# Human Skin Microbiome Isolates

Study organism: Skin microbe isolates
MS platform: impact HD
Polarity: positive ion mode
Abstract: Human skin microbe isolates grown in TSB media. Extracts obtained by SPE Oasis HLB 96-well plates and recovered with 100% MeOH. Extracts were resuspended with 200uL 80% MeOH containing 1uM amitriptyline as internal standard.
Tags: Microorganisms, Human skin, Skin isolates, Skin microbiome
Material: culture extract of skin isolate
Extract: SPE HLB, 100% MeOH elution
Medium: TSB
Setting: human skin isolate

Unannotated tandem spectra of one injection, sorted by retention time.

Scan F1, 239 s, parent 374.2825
72.052:52 81.042:16 90.028:11 93.042:8 95.059:22 109.076:16 118.063:96 119.064:15 121.078:14 123.093:11 130.027:11 133.039:15 133.080:8 147.095:14 158.025:18 161.112:10 198.205:100 199.208:13 203.163:9 221.174:8 254.198:7 310.264:11

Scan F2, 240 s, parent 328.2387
69.040:5 74.032:13 79.026:5 81.042:18 83.058:10 88.012:16 93.043:9 95.059:22 97.039:5 102.030:19 106.025:100 107.059:9 109.076:15 120.042:26 121.078:14 123.094:9 135.095:21 149.112:9 167.041:5 185.053:9 264.220:6 310.226:8

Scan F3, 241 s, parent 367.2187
91.028:41 105.044:68 117.046:58 119.061:32 129.047:55 131.063:69 133.041:30 141.048:54 142.056:30 143.063:55 145.080:34 155.065:100 157.080:36 159.096:29 167.066:59 169.082:46 179.066:33 181.082:49 183.098:31 193.084:30 197.115:29 209.116:30

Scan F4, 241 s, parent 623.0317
269.923:4 287.936:4 289.932:7 290.916:5 291.928:4 331.945:11 351.951:8 353.947:5 373.957:5 393.964:21 413.971:16 415.966:14 455.983:19 457.978:6 475.989:25 477.985:40 540.003:98 541.005:10 558.014:34 559.018:4 623.031:100

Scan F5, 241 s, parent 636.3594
70.035:4 100.998:3 102.029:9 106.025:60 120.042:37 127.015:4 129.080:3 136.053:4 145.028:3 189.068:5 198.205:4 251.222:5 338.259:9 339.263:3 356.270:100 357.274:24 358.278:3

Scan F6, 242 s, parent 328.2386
74.032:7 81.043:9 83.057:6 84.053:6 88.012:13 93.043:12 106.025:39 107.060:7 109.076:13 110.046:7 120.042:7 120.058:8 121.078:7 135.094:6 152.050:9 167.041:24 185.053:100 186.056:9 195.038:10 213.049:21 280.129:8 310.226:8

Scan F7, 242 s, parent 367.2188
79.026:42 91.028:62 105.045:81 117.046:70 128.039:40 129.047:99 131.063:82 133.042:43 141.048:48 143.064:78 145.080:63 155.065:100 157.081:53 167.066:81 169.082:61 171.096:39 179.067:41 181.084:56 182.031:61 193.085:36 195.098:52 209.115:40

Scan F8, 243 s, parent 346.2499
74.032:14 81.042:13 88.012:14 91.028:14 95.060:14 102.030:30 105.045:14 106.025:100 109.077:21 117.045:20 120.042:44 123.093:17 128.039:14 129.047:31 135.094:18 141.048:19 143.063:14 155.065:26 167.066:28 169.081:16 181.082:26 310.226:16

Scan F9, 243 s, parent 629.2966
85.001:14 100.998:18 127.016:23 129.046:19 143.063:16 145.029:17 155.064:23 167.066:26 169.081:24 181.083:31 182.096:17 195.099:17 196.107:14 197.115:19 207.099:19 209.116:20 237.148:17 238.157:25 267.125:21 349.207:100 350.211:23 367.218:18

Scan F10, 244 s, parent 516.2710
70.036:10 87.028:10 136.054:88 137.057:10 184.188:100 185.191:15 199.091:19 209.173:15 227.088:30 233.077:15 250.104:12 261.074:8 278.102:16 279.087:6 296.112:12 307.083:8 314.124:12 340.251:7 379.154:6 397.166:11 414.193:6 415.179:7

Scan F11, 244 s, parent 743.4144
136.090:10 143.064:9 145.080:12 157.081:9 171.098:9 182.099:100 183.102:16 209.117:15 223.133:26 233.118:8 234.098:18 251.129:53 252.132:11 253.144:10 260.115:9 268.157:11 382.231:13 432.248:46 433.251:16 449.275:13 563.346:21 564.351:10

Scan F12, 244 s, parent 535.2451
136.053:3 182.063:6 198.204:17 199.208:3 275.091:4 504.228:6 504.725:4 511.232:2 512.736:3 513.232:11 513.732:7 514.235:3 517.237:5 517.734:3 520.241:3 520.740:4 521.247:6 521.745:4 526.240:18 526.740:15 527.243:4 535.245:100

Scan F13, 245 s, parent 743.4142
136.090:9 145.080:11 157.081:9 164.087:8 182.099:100 183.102:16 209.116:14 223.133:23 225.148:9 234.098:17 251.130:44 252.132:10 253.145:17 260.115:8 268.157:9 382.230:14 432.248:39 433.251:15 449.274:12 563.346:19 564.349:9 565.361:12

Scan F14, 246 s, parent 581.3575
119.061:10 131.063:10 136.090:17 143.064:13 145.080:14 157.081:13 164.087:11 169.081:8 171.098:13 181.083:10 182.099:100 183.101:16 195.099:8 209.116:18 223.133:37 224.136:10 234.097:7 251.129:36 252.133:9 268.156:8 407.214:24 432.248:16

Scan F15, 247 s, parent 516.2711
70.036:7 87.028:9 136.054:90 137.057:10 184.188:100 185.191:15 199.091:19 209.174:17 227.087:25 233.078:13 250.105:12 261.075:8 278.102:16 279.088:7 296.113:14 307.083:7 314.125:11 340.252:7 397.166:10 414.195:7 415.179:7 432.204:6

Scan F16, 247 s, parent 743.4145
136.090:9 145.080:9 157.081:9 182.099:100 183.101:15 184.115:10 209.116:11 211.132:8 223.133:16 225.149:12 234.098:16 251.129:29 253.145:35 260.115:8 382.233:9 384.246:17 432.248:23 433.251:8 434.263:13 451.291:8 563.346:11 565.361:23

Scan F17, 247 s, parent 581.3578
119.062:10 136.090:17 143.064:10 145.080:14 147.096:9 157.081:11 164.087:14 171.097:15 181.082:10 182.099:100 183.102:18 197.115:10 198.020:28 209.116:18 223.132:37 251.129:39 252.132:12 263.125:9 269.141:10 407.213:87 408.218:15 432.247:10

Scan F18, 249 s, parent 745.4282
136.090:11 143.063:9 145.080:10 147.095:9 157.081:9 171.097:9 182.099:100 183.102:15 184.114:11 209.116:13 223.133:19 225.147:9 234.098:17 251.129:38 253.145:22 382.231:10 384.246:12 432.248:38 433.252:10 449.274:11 563.346:19 565.361:16

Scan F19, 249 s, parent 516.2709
70.036:17 98.034:15 116.047:25 136.054:100 157.080:17 169.081:15 184.188:99 185.190:16 198.205:15 199.091:25 209.175:17 211.132:24 225.148:39 227.087:29 233.077:15 235.133:21 253.145:92 254.146:20 270.172:21 278.102:15 368.214:17 384.245:19

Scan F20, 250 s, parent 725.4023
136.090:12 143.063:13 145.080:20 159.097:12 171.098:13 182.099:100 183.101:18 209.116:19 223.133:32 234.098:24 251.129:73 252.133:16 260.115:12 268.156:12 382.231:16 432.247:58 433.253:17 449.274:16 542.254:42 542.755:30 543.255:14 563.348:24

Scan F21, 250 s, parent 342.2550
69.040:4 74.031:30 81.042:9 83.058:8 84.017:4 93.043:5 95.059:10 97.076:3 102.030:58 106.025:9 107.061:4 109.076:8 120.042:100 121.045:6 121.078:5 123.094:6 135.095:9 137.112:4 149.111:7 240.219:6 278.238:5 324.242:8

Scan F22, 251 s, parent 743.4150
136.090:11 145.080:11 147.096:10 157.082:9 164.087:8 171.098:9 182.099:100 183.101:16 184.114:10 209.116:15 223.133:21 234.098:15 251.130:42 253.145:16 268.157:10 382.246:47 383.246:8 432.248:35 433.251:12 449.275:10 563.345:17 565.362:9

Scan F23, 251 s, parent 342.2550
74.031:39 75.034:3 81.041:5 83.057:5 84.017:6 93.044:4 95.059:13 97.075:4 102.029:77 107.060:6 109.077:10 120.042:100 121.046:8 121.077:6 123.093:6 135.096:10 149.112:5 278.234:7 324.243:8

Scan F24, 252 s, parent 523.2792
70.036:8 87.028:11 136.054:88 137.057:9 198.205:100 199.091:18 199.208:14 223.190:7 227.088:28 233.078:16 250.105:12 261.075:8 278.102:17 296.112:12 307.080:8 314.124:14 341.270:7 354.267:8 379.156:7 397.166:10 414.192:8 415.176:7

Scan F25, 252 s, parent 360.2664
74.031:28 81.042:4 83.058:4 84.017:4 95.060:6 102.030:53 107.061:3 109.076:5 120.042:100 121.045:5 121.078:5 123.093:3 135.095:7 149.111:5 278.235:5 324.242:7

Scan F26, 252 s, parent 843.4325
145.080:13 182.099:100 183.102:14 184.115:11 209.116:14 223.133:21 234.098:21 251.130:49 252.132:10 253.145:15 260.115:14 268.157:11 288.148:9 382.230:17 384.246:8 432.248:65 433.252:20 434.262:9 449.275:17 563.347:49 564.350:18 565.360:22

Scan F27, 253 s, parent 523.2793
70.036:8 87.028:10 136.054:83 137.057:8 198.205:100 199.090:18 199.208:14 223.190:7 227.088:27 233.077:12 250.105:13 261.076:8 278.101:17 296.113:11 307.082:8 314.124:11 341.270:7 354.266:8 397.167:10 414.193:8 415.178:7 432.204:9

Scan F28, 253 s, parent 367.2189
91.028:62 93.043:35 105.045:93 117.046:75 128.039:43 129.047:98 131.063:100 133.043:47 141.048:62 143.064:83 145.080:70 155.065:92 157.081:70 167.066:88 168.073:37 169.082:87 171.097:53 181.083:75 183.098:49 195.099:49 197.115:37 209.116:45

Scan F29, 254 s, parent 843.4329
145.080:9 147.096:9 182.099:100 183.102:14 184.115:13 209.116:12 223.133:17 234.098:19 251.130:40 253.145:27 260.115:12 268.157:9 382.230:15 384.245:19 432.248:52 433.251:15 434.262:15 449.274:12 563.346:37 564.349:15 565.362:41 566.365:14

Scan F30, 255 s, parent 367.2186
91.027:47 105.045:80 117.046:61 129.047:99 131.063:100 133.042:46 133.079:35 141.048:73 143.064:77 145.079:60 155.065:96 157.080:65 167.066:71 169.082:75 171.098:37 179.066:35 181.083:64 183.098:49 195.099:55 197.114:40 209.115:43 213.146:33

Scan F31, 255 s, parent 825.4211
143.064:16 145.080:21 157.081:16 182.099:100 183.101:17 184.115:27 223.133:30 234.098:30 251.129:91 252.132:20 253.145:42 260.115:19 382.230:25 384.246:28 425.224:54 432.248:79 433.252:24 434.262:15 449.274:23 563.347:62 564.350:26 565.362:40

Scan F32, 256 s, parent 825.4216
143.064:13 145.080:18 157.081:12 182.099:86 183.101:13 184.114:14 209.116:19 223.132:26 234.098:28 251.129:100 252.132:21 253.145:20 260.115:17 268.156:13 288.148:13 382.230:27 432.248:83 433.252:29 449.276:23 563.346:68 564.350:27 565.360:17

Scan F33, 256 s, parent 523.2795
70.036:13 87.028:9 136.054:95 137.056:9 142.065:15 198.205:100 199.091:20 199.208:13 211.131:7 223.191:9 227.087:27 233.078:15 250.105:11 253.146:15 278.102:16 296.113:10 307.082:10 314.124:11 354.267:7 397.168:8 407.214:8 521.340:11

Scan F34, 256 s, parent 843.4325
145.080:12 157.081:10 182.099:100 183.102:14 184.115:14 209.117:13 223.133:19 234.097:22 251.130:45 253.145:21 260.115:12 268.157:12 382.230:20 384.245:13 407.213:24 432.248:64 433.251:19 434.262:12 449.275:15 563.346:49 564.350:20 565.360:29

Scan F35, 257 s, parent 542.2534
142.064:86 143.065:13 157.081:12 182.100:45 183.100:13 185.115:16 194.064:10 211.132:20 213.111:18 225.148:33 235.134:16 253.145:80 254.150:15 270.172:15 384.246:21 394.232:20 411.258:21 520.739:11 525.330:20 533.247:19 533.747:15 542.253:100

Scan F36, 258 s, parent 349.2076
117.046:35 128.039:36 129.047:90 131.063:36 141.048:61 143.064:44 153.049:31 155.065:100 157.080:42 167.066:99 168.072:35 169.082:69 179.066:36 181.082:86 182.089:32 183.098:41 193.083:42 195.099:48 207.100:34 209.116:53 238.156:31 349.208:38

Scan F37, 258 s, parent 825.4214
143.064:13 145.080:20 157.081:14 182.099:86 184.115:19 209.116:16 223.133:29 234.098:28 251.130:100 252.132:22 253.144:26 260.115:14 268.157:13 288.148:13 382.230:26 384.245:14 432.248:78 433.252:25 449.275:20 563.347:58 564.349:23 565.361:24

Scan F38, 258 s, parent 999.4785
407.213:100 408.217:25 409.219:4 511.227:28 512.231:8

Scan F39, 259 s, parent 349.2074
105.045:34 128.039:31 129.047:66 131.063:38 141.048:53 143.064:46 153.049:35 155.065:88 157.080:34 167.066:100 168.072:39 169.081:70 179.067:34 181.083:82 183.098:37 193.084:42 195.099:54 207.100:31 209.117:52 223.132:33 237.149:32 349.208:38

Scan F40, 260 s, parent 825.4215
145.080:25 157.081:16 182.099:100 184.115:40 209.116:19 223.133:25 234.098:33 251.129:87 252.133:16 253.145:68 260.115:18 382.230:25 384.246:35 432.248:66 433.251:23 434.261:17 449.275:19 451.291:17 563.346:45 564.350:19 565.361:53 566.366:18

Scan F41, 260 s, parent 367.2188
91.028:63 105.045:83 117.046:61 129.047:76 131.063:84 133.043:40 141.048:54 143.064:54 145.080:48 153.050:33 154.057:44 155.065:100 157.081:49 167.066:76 168.072:35 169.082:63 179.067:37 181.083:67 183.098:43 193.084:58 195.099:44 209.116:37

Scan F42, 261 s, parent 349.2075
91.028:32 105.045:34 117.046:35 128.038:34 129.047:78 131.063:37 141.048:53 143.063:49 155.065:100 165.049:32 167.066:90 168.072:43 169.081:72 179.067:41 181.082:77 183.099:42 193.083:41 195.099:41 207.101:31 209.115:36 237.149:34 238.157:31

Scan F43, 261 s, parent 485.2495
105.044:32 129.047:62 131.063:49 141.049:30 143.064:46 154.057:40 155.065:100 157.081:48 167.066:85 169.082:50 179.067:33 181.082:74 183.099:39 193.083:71 195.100:53 207.101:48 209.115:33 221.080:65 237.149:31 238.156:36 239.091:50 349.207:30

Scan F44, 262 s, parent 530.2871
70.036:9 87.028:10 136.054:88 137.057:9 199.091:17 212.221:100 213.224:16 227.088:25 233.077:13 237.207:5 250.105:12 261.074:9 278.101:15 279.090:6 296.113:10 307.081:7 314.125:12 368.285:7 397.166:11 414.191:6 415.177:6 432.205:5

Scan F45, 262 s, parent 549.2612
212.221:2 518.242:4 518.742:3 519.245:2 526.254:2 526.753:3 527.249:10 527.751:5 528.250:2 531.249:2 531.751:2 534.256:3 534.757:3 535.262:7 535.763:4 536.264:2 540.255:15 540.756:13 541.258:5 541.754:2 547.358:2 549.261:100

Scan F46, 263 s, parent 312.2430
90.029:20 95.059:18 109.076:16 110.046:13 135.095:16 149.113:11 167.041:58 181.053:9 184.057:22 185.053:100 186.054:11 195.036:9 200.148:10 213.049:29 224.032:12 248.103:29 266.115:42 268.209:10 280.024:19 295.049:92 296.055:16 298.038:34

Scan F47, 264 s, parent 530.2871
70.036:8 87.028:9 136.054:90 137.057:8 199.091:18 212.221:100 213.225:18 227.087:29 233.078:13 237.207:9 250.105:14 261.074:8 278.102:18 296.113:11 307.081:6 314.124:12 355.286:5 368.283:7 379.154:6 397.165:9 414.193:7 415.179:6

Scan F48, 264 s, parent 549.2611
136.053:2 182.099:2 212.222:2 234.098:1 513.250:2 518.242:5 518.745:4 526.255:2 526.753:2 527.248:10 527.750:6 528.251:2 531.252:2 531.750:2 534.257:4 534.754:2 535.264:6 535.766:4 540.255:15 540.756:11 541.257:4 549.261:100

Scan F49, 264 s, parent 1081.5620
540.253:2 549.261:53 549.763:35 550.263:12 550.766:3 1023.489:3 1024.544:2 1025.527:4 1026.535:2 1041.566:3 1042.558:7 1043.560:4 1053.500:6 1054.501:3 1059.578:11 1060.585:8 1061.583:3 1078.549:2 1079.056:2 1079.550:2 1081.562:100

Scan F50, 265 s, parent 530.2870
70.036:9 87.028:10 136.054:84 137.057:9 199.091:15 212.221:100 213.225:18 227.087:26 233.078:13 237.207:12 250.105:14 261.074:7 278.102:14 296.113:10 307.082:8 314.124:13 368.284:8 379.154:6 392.149:6 397.166:11 414.192:6 415.176:6

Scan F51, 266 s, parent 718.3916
70.036:18 86.069:14 102.030:37 115.062:77 136.054:80 198.107:23 226.103:100 226.202:33 231.083:18 249.146:18 297.146:14 302.125:13 328.239:33 356.235:55 357.238:14 389.174:18 540.768:24 541.270:16 567.824:14 709.385:13 709.886:16 718.391:39

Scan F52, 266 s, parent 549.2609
212.222:2 518.242:4 518.742:3 519.242:2 526.256:2 526.753:3 527.250:9 527.749:6 528.249:2 531.249:3 531.748:3 534.255:3 534.757:2 535.262:6 535.765:3 536.262:2 540.256:16 540.756:14 541.255:6 541.758:1 547.358:2 549.261:100

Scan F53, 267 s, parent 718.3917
70.036:17 84.017:11 86.069:14 102.029:39 115.062:79 136.054:74 198.107:22 226.103:100 226.201:25 227.106:13 231.082:18 249.146:17 302.125:12 328.240:25 356.235:48 370.251:15 389.176:15 540.766:15 541.270:11 567.824:11 709.883:14 718.390:35

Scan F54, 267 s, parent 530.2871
70.035:11 87.028:13 107.024:8 136.053:87 137.056:12 171.057:7 199.089:15 212.221:100 213.224:19 227.087:23 233.077:12 237.207:13 250.106:17 261.073:8 278.101:11 279.086:9 296.111:15 307.083:7 314.124:15 408.216:7 409.226:32 410.230:16

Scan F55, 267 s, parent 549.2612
70.037:3 182.099:4 212.219:2 234.096:2 239.127:3 518.243:5 518.741:5 526.252:3 526.750:2 527.248:9 527.748:7 528.250:4 531.253:4 531.747:3 534.253:4 535.262:6 535.762:4 540.257:15 540.755:15 541.256:7 547.360:7 549.261:100

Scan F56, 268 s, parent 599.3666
84.053:20 129.080:20 157.081:7 166.067:6 182.099:26 186.095:11 204.082:10 251.129:7 288.146:28 299.247:100 300.251:23 330.158:20 378.233:7 380.212:99 381.214:14 407.213:14 414.188:9 422.225:15 511.275:47 512.280:6 585.330:13 599.365:32

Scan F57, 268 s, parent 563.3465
119.062:12 131.063:15 136.090:20 143.064:22 145.080:24 155.065:12 157.081:15 164.088:12 171.097:14 174.072:11 181.083:17 182.099:100 183.100:23 209.080:11 209.116:30 223.133:43 234.098:19 251.129:57 252.131:14 432.247:28 433.251:11 449.275:11

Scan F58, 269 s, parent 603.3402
182.099:8 204.083:7 236.081:3 251.129:3 280.074:3 288.146:21 289.149:5 328.113:5 330.159:15 346.123:4 378.234:6 380.212:71 381.216:18 382.223:3 396.179:4 414.190:7 422.225:10 511.274:38 512.278:13 585.328:8 586.333:3 603.340:100

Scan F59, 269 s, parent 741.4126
70.036:10 86.069:11 102.029:14 115.063:42 120.058:13 129.078:13 132.079:21 136.053:100 137.057:14 226.103:72 295.154:57 344.154:10 356.270:10 384.266:18 389.174:15 425.224:26 503.244:20 520.273:48 521.275:18 579.277:35 580.279:9 661.421:10

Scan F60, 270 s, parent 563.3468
119.062:14 131.062:16 136.090:22 143.064:21 145.080:23 157.080:21 164.087:14 171.097:12 174.072:15 181.083:21 182.099:100 183.100:23 195.099:12 197.115:12 209.115:28 223.133:36 234.098:22 251.129:50 252.132:14 253.145:14 260.115:13 432.248:24
